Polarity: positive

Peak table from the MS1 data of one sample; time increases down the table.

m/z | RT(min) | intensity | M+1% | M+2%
209.155 | 6.32 | 2.4e1 | - | -
683.358 | 6.33 | 4.2e1 | - | -
463.305 | 6.33 | 2.1e1 | - | -
400.207 | 6.33 | 2.1e1 | - | -
457.103 | 6.35 | 3.4e1 | - | -
515.116 | 6.35 | 3.0e1 | - | -
807.189 | 6.40 | 6.7e1 | 67 | -
1582.447 | 6.40 | 4.8e1 | - | -
743.208 | 6.40 | 4.7e1 | - | -
833.164 | 6.40 | 4.2e1 | - | -
656.103 | 6.40 | 2.6e1 | - | -
881.149 | 6.40 | 2.0e1 | - | -
417.567 | 6.40 | 1.5e1 | - | -
657.116 | 6.40 | 1.4e1 | - | -
806.185 | 6.41 | 6.6e1 | 57 | -
547.283 | 6.41 | 6.5e1 | - | -
177.053 | 6.41 | 5.1e1 | - | -
255.208 | 6.41 | 5.0e1 | - | -
866.300 | 6.41 | 3.6e1 | - | -
574.165 | 6.41 | 2.3e1 | - | -
1196.291 | 6.41 | 2.2e1 | - | -
871.176 | 6.41 | 2.0e1 | - | -
600.338 | 6.42 | 2.6e1 | - | -
455.046 | 6.42 | 1.4e1 | - | -
149.132 | 6.44 | 1.5e1 | - | -
141.959 | 6.45 | 3.6e1 | - | -
195.132 | 6.45 | 2.0e1 | - | -
241.880 | 6.45 | 1.4e1 | - | -
112.959 | 6.45 | 1.3e1 | - | -
729.197 | 6.47 | 5.3e1 | - | -
269.134 | 6.47 | 4.1e1 | - | -
111.982 | 6.54 | 2.8e1 | - | -
186.955 | 6.55 | 4.1e1 | - | -
115.966 | 6.58 | 1.8e1 | - | -
315.228 | 6.62 | 5.3e1 | - | -
729.364 | 6.62 | 2.2e1 | - | -
549.298 | 6.63 | 5.8e1 | 41 | -
567.315 | 6.63 | 3.9e1 | - | -
800.275 | 6.63 | 2.2e1 | - | -
535.284 | 6.63 | 1.7e1 | - | -
141.959 | 6.64 | 3.7e1 | - | -
100.507 | 6.64 | 1.7e1 | - | -
169.977 | 6.66 | 1.9e1 | - | -
130.966 | 6.66 | 6.2e1 | - | -
111.980 | 6.67 | 2.0e1 | - | -
159.961 | 6.68 | 1.4e1 | - | -
128.951 | 6.71 | 5.5e1 | - | -
317.246 | 6.73 | 2.1e1 | - | -
557.155 | 6.75 | 4.8e1 | 34 | -
843.231 | 6.75 | 2.5e1 | - | -
803.234 | 6.76 | 2.9e1 | - | -
838.272 | 6.76 | 2.7e1 | - | -
110.018 | 6.77 | 2.2e1 | - | -
145.929 | 6.78 | 1.5e1 | - | -
285.168 | 6.79 | 2.6e1 | - | -
182.974 | 6.79 | 1.6e1 | - | -
111.984 | 6.80 | 2.1e1 | - | -
169.978 | 6.80 | 1.7e1 | - | -
139.989 | 6.81 | 1.4e1 | - | -
115.963 | 6.84 | 2.1e1 | - | -
156.966 | 6.84 | 1.3e1 | - | -
110.016 | 6.87 | 2.0e1 | - | -
169.981 | 6.89 | 1.8e1 | - | -
154.986 | 6.89 | 1.7e1 | - | -
169.978 | 6.93 | 1.4e1 | - | -
111.981 | 6.93 | 2.5e1 | - | -
186.960 | 6.96 | 3.8e1 | - | -
285.165 | 6.98 | 1.5e1 | - | -
621.283 | 6.99 | 1.4e1 | - | -
631.141 | 7.00 | 1.9e1 | - | -
143.956 | 7.00 | 1.3e1 | - | -
821.248 | 7.01 | 1.8e1 | - | -
563.274 | 7.01 | 1.6e1 | - | -
111.984 | 7.02 | 2.2e1 | - | -
616.289 | 7.02 | 1.5e1 | - | -
497.138 | 7.03 | 5.1e1 | - | -
184.983 | 7.03 | 1.6e1 | - | -
100.507 | 7.04 | 1.9e1 | - | -
110.019 | 7.04 | 1.8e1 | - | -
141.961 | 7.07 | 4.3e1 | - | -
601.313 | 7.08 | 2.4e1 | - | -
714.050 | 7.09 | 2.2e1 | - | -
114.969 | 7.09 | 1.3e1 | - | -
186.955 | 7.09 | 4.1e1 | - | -
141.957 | 7.10 | 3.4e1 | - | -
111.982 | 7.10 | 2.5e1 | - | -
645.291 | 7.10 | 2.3e1 | - | -
549.128 | 7.11 | 3.9e1 | 23 | -
265.214 | 7.15 | 1.8e1 | - | -
267.066 | 7.15 | 4.4e1 | - | -
374.290 | 7.16 | 5.5e1 | - | -
177.129 | 7.16 | 4.5e1 | - | -
311.220 | 7.16 | 4.3e1 | - | -
367.185 | 7.17 | 4.6e1 | - | -
621.424 | 7.17 | 4.4e1 | - | -
603.418 | 7.17 | 4.3e1 | - | -
346.255 | 7.17 | 3.8e1 | - | -
1092.510 | 7.17 | 3.6e1 | - | -
1091.490 | 7.17 | 3.5e1 | - | -
295.216 | 7.17 | 3.0e1 | - | -
